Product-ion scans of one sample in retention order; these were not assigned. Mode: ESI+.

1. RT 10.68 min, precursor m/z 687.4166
687.418:100
549.487:37
164.008:15
685.436:14
237.223:12
313.275:10
110.108:10
521.272:9
190.906:9
152.043:8
225.124:8
550.499:8
585.504:8
683.414:8
97.104:7
239.230:7
290.279:7
293.247:7

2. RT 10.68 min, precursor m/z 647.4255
647.423:100
264.269:22
592.365:18
536.296:14
645.474:14
591.359:13
479.241:12
535.308:11
101.077:11
282.280:10
224.230:10
264.327:10
302.306:10
262.170:10
645.382:10
93.072:10
410.857:9
263.330:9

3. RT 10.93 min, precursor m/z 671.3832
671.380:100
667.592:13
284.261:12
314.179:11
441.309:10
312.298:10
97.102:9
311.287:9
385.180:9
609.518:9
667.140:9
263.242:9
211.939:9
551.484:8
623.670:8
669.440:8
131.085:8
274.259:8

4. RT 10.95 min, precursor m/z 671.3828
671.384:100
203.131:13
206.131:13
553.401:13
85.039:12
633.339:12
668.677:12
313.176:11
314.188:11
335.000:10
553.466:10
535.240:10
225.192:10
245.095:10
481.384:10
669.591:9
311.298:9
377.433:9

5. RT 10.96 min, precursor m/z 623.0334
623.025:100
540.004:97
351.300:70
477.994:56
620.368:53
393.970:46
475.999:43
455.985:42
331.953:39
553.378:37
332.835:37
619.352:36
291.937:36
558.024:36
371.965:35
433.092:32
185.176:30
190.845:29

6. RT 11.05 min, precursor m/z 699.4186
699.417:100
184.074:28
319.211:10
264.268:9
186.133:6
421.069:6
140.972:5
697.737:5
241.147:5
115.075:5
567.321:5
628.522:5
198.139:5
281.313:5
616.480:5
695.478:5
549.285:5
603.525:5

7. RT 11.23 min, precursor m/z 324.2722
324.272:100
112.021:13
211.130:11
99.015:10
233.164:10
190.030:9
282.315:9
192.020:9
114.045:9
179.061:9
87.042:8
224.138:8
175.064:8
309.251:8
158.951:8
192.153:8
113.031:8
228.891:8

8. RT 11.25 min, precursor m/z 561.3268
559.517:100
559.384:87
561.326:67
310.314:57
515.323:36
284.292:22
559.598:21
251.047:20
282.285:18
473.440:18
397.287:18
343.101:18
547.492:18
309.327:17
284.013:16
276.232:16
283.280:16
241.110:16

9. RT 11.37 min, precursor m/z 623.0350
540.006:100
623.042:62
477.995:55
331.951:53
476.001:46
455.977:41
541.015:32
133.098:32
307.282:30
142.119:28
620.371:28
253.269:26
147.096:26
262.256:26
206.097:26
149.094:25
353.047:25
351.302:25

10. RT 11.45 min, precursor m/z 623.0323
623.036:100
540.005:67
621.394:52
115.088:46
495.269:39
477.989:37
455.993:36
416.956:30
558.018:30
620.374:28
311.296:27
551.327:26
284.289:26
370.329:26
198.985:25
351.301:25
440.192:24
287.937:24

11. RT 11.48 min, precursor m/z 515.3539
515.353:100
513.405:16
111.080:15
120.080:15
269.259:13
454.778:13
229.110:13
273.250:13
123.080:13
80.947:11
141.104:11
512.488:11
336.804:11
196.887:11
256.265:11
97.857:10
185.082:10
304.979:10

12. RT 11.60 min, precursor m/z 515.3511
469.318:100
283.262:88
163.148:80
457.406:64
286.996:61
412.276:61
231.134:60
313.917:56
278.062:55
512.500:54
513.469:54
473.267:53
88.074:52
427.801:50
283.792:49
474.413:49
308.768:48
336.789:48

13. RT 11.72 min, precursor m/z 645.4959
608.418:100
609.407:14
264.267:12
474.307:9
607.026:8
157.141:7
608.515:7
268.815:6
530.385:6
217.192:6
199.094:6
262.250:6
594.865:6
294.237:5
475.418:5
525.502:5
120.985:5
107.963:5

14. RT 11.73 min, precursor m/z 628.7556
586.436:100
530.374:64
369.314:20
587.439:18
626.545:17
591.502:15
520.329:13
177.118:13
400.764:13
186.125:12
175.136:12
531.406:12
463.312:12
524.227:11
333.285:11
365.795:11
586.627:11
475.324:11

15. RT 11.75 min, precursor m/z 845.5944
260.165:100
261.168:31
258.147:19
203.133:17
258.979:17
259.152:16
790.565:16
260.241:15
780.543:15
129.133:15
293.296:13
195.061:13
272.960:13
586.439:13
842.271:13
639.365:13
501.334:12
645.638:12

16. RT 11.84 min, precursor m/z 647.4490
608.419:100
535.334:40
576.494:24
609.422:21
593.410:18
264.266:17
591.394:17
592.396:13
319.211:12
644.408:12
266.279:11
423.196:10
434.400:10
607.102:10
607.915:10
303.187:10
115.079:10
608.531:9

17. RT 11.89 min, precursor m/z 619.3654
619.367:100
540.004:39
99.096:24
558.003:23
353.944:21
249.148:20
331.835:20
438.225:20
538.058:20
617.627:20
398.151:19
512.002:19
560.056:19
167.064:18
270.003:18
600.226:18
592.101:18
331.948:17

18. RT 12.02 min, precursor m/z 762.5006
184.074:100
762.499:39
124.999:31
645.531:21
120.965:19
603.538:13
131.069:12
759.570:11
79.053:11
101.073:10
167.984:10
643.528:10
719.673:10
439.227:10
110.876:10
209.118:10
164.005:10
282.049:9

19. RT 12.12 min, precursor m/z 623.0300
540.004:100
620.370:98
455.988:85
233.160:61
619.362:59
310.933:54
117.087:53
150.932:51
115.085:49
157.121:48
124.090:47
359.274:47
619.621:47
353.953:46
218.915:45
341.284:45
408.269:45
573.538:45

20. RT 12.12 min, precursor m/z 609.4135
609.413:100
438.207:18
480.306:16
163.158:16
227.905:15
268.294:14
325.152:14
409.422:13
479.284:13
606.562:12
255.224:12
587.244:12
592.579:11
606.616:11
145.082:11
489.463:11
227.128:11
264.265:11

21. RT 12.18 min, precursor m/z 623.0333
623.037:100
475.997:82
540.008:73
477.983:64
313.271:57
619.373:50
393.978:47
373.356:45
115.088:42
505.709:42
558.014:40
620.375:40
287.944:39
461.456:39
493.314:39
350.960:38
100.087:37
415.870:36

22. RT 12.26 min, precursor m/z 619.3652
619.371:100
540.002:86
271.989:41
268.923:39
574.370:37
393.961:33
121.066:32
559.036:30
368.130:29
540.093:29
133.087:29
515.372:27
617.634:26
392.011:26
415.965:26
331.951:25
353.954:25
357.148:25

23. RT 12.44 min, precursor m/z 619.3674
619.372:100
540.002:37
616.593:28
477.986:24
558.015:21
361.176:18
377.182:18
369.841:17
384.904:17
455.991:16
372.291:16
476.994:16
204.974:16
338.353:16
413.979:16
560.513:15
315.190:15
399.136:15

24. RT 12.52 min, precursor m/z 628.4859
560.498:100
561.505:30
562.507:17
626.297:14
625.437:10
83.118:9
161.949:9
349.157:9
116.068:9
131.033:9
585.407:8
269.241:8
202.887:8
499.501:8
548.355:8
253.217:7
477.356:7
341.356:7

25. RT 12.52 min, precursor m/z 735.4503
735.448:100
184.072:43
285.135:17
577.504:16
120.969:15
164.961:14
59.918:14
177.041:13
291.922:13
563.257:13
621.545:13
186.137:13
560.492:13
139.078:13
265.141:12
697.449:12
207.133:12
602.568:12

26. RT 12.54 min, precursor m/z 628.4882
560.500:100
561.501:43
562.507:12
625.549:12
355.074:10
625.295:8
177.118:7
352.304:6
235.104:6
286.007:6
334.288:6
351.300:5
560.612:5
626.559:5
253.105:5
264.266:5
386.118:5
139.041:5

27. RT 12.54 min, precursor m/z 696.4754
560.501:100
561.507:44
562.506:23
130.038:17
139.137:16
694.642:14
599.528:14
305.267:13
550.962:12
333.220:12
175.129:11
345.228:11
561.648:11
631.594:11
422.346:10
565.735:10
379.274:10
560.405:10

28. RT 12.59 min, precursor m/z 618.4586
560.502:100
561.503:89
615.574:36
616.588:29
80.946:28
540.006:22
477.989:18
615.623:17
285.956:16
125.997:15
597.492:15
614.624:14
290.926:13
557.988:13
338.341:13
227.159:12
154.059:12
337.300:12

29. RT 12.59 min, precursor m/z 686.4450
560.502:100
561.505:40
547.473:22
525.302:16
193.109:15
280.257:14
99.076:14
365.735:14
437.376:14
200.125:13
550.552:13
599.432:13
642.491:13
353.230:12
87.046:12
310.962:11
355.899:11
543.875:11

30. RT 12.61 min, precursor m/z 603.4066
603.408:100
560.506:19
601.535:16
561.514:14
139.062:13
314.220:13
304.192:13
601.410:13
233.200:11
263.158:11
572.502:11
601.864:10
499.445:10
359.214:10
434.384:10
561.469:10
562.520:10
601.620:10

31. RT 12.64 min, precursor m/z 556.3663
283.259:100
553.503:99
301.212:92
357.189:82
285.015:78
293.154:73
368.988:73
121.046:70
240.853:68
472.311:66
177.107:65
327.191:63
123.082:58
329.236:58
333.147:58
485.395:58
553.840:57
177.089:54

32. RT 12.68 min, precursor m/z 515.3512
515.354:100
256.265:26
306.243:19
163.146:19
283.262:18
373.185:18
115.051:17
264.262:16
319.793:16
184.981:15
312.295:14
209.072:14
292.960:14
470.459:14
450.198:13
255.065:12
475.028:12
362.169:12

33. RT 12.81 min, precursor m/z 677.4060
495.265:100
677.408:82
551.327:71
607.390:65
663.454:62
552.335:21
664.457:21
439.215:16
608.392:14
539.402:13
607.463:13
537.398:13
496.266:12
441.940:11
538.397:10
674.666:10
675.547:9
415.248:9

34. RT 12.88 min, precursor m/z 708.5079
663.451:100
551.328:96
607.390:82
608.391:50
664.454:50
495.261:50
552.332:44
496.272:26
609.397:22
665.459:18
439.204:17
497.274:16
607.479:15
553.333:14
439.123:9
669.459:9
265.277:8
708.514:8

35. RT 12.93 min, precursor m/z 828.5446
166.097:100
165.112:26
702.404:16
685.430:12
686.437:12
170.153:11
551.339:10
168.103:9
264.274:9
164.122:9
65.056:9
505.334:8
557.484:8
155.932:8
167.108:8
173.075:8
687.423:8
701.424:8

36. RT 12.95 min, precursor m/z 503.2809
503.278:100
399.239:40
457.275:25
458.284:20
354.238:18
500.368:17
357.177:17
374.741:16
199.166:14
411.286:14
459.183:14
501.329:14
227.104:12
263.202:11
387.191:11
412.274:10
415.222:10
501.376:9

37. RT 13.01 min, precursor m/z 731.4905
687.439:100
686.437:93
688.448:24
184.074:11
689.449:6
685.432:5
607.390:5
683.372:4
80.952:4
552.322:4
634.268:4
315.288:4
576.746:4
685.163:4
551.323:3
592.569:3
674.610:3
161.085:3

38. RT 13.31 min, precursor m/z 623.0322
623.029:100
540.008:84
475.992:36
558.016:30
414.969:23
455.989:23
477.985:19
331.952:16
541.006:15
413.971:12
102.978:12
184.077:11
210.849:11
224.914:11
230.934:11
287.943:11
370.318:11
417.982:11

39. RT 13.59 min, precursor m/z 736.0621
644.010:100
645.009:20
115.037:12
65.915:11
404.885:8
645.527:8
559.843:8
600.463:7
629.252:7
115.085:7
599.504:6
621.804:6
646.038:6
595.728:6
644.127:6
294.940:6
719.860:6
256.869:6

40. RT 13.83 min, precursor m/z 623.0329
623.030:100
540.006:75
477.986:42
558.017:37
455.987:25
541.013:20
475.994:18
289.948:15
331.955:12
393.970:10
125.993:9
392.042:9
247.940:9
351.959:9
413.975:9
560.026:9
131.959:8
274.934:7

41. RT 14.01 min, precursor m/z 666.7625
622.027:100
622.117:14
238.960:14
425.965:12
419.393:12
453.346:12
536.836:12
501.976:11
519.273:11
510.846:10
403.915:9
288.918:9
494.924:9
501.878:9
538.699:8
573.120:8
488.884:8
415.948:7

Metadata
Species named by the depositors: Homo sapiens
Instrument: maXis
Preparation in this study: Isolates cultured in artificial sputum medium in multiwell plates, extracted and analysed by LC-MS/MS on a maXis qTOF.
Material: culture
Medium: artificial sputum medium
Project: CF Strains ASM Media
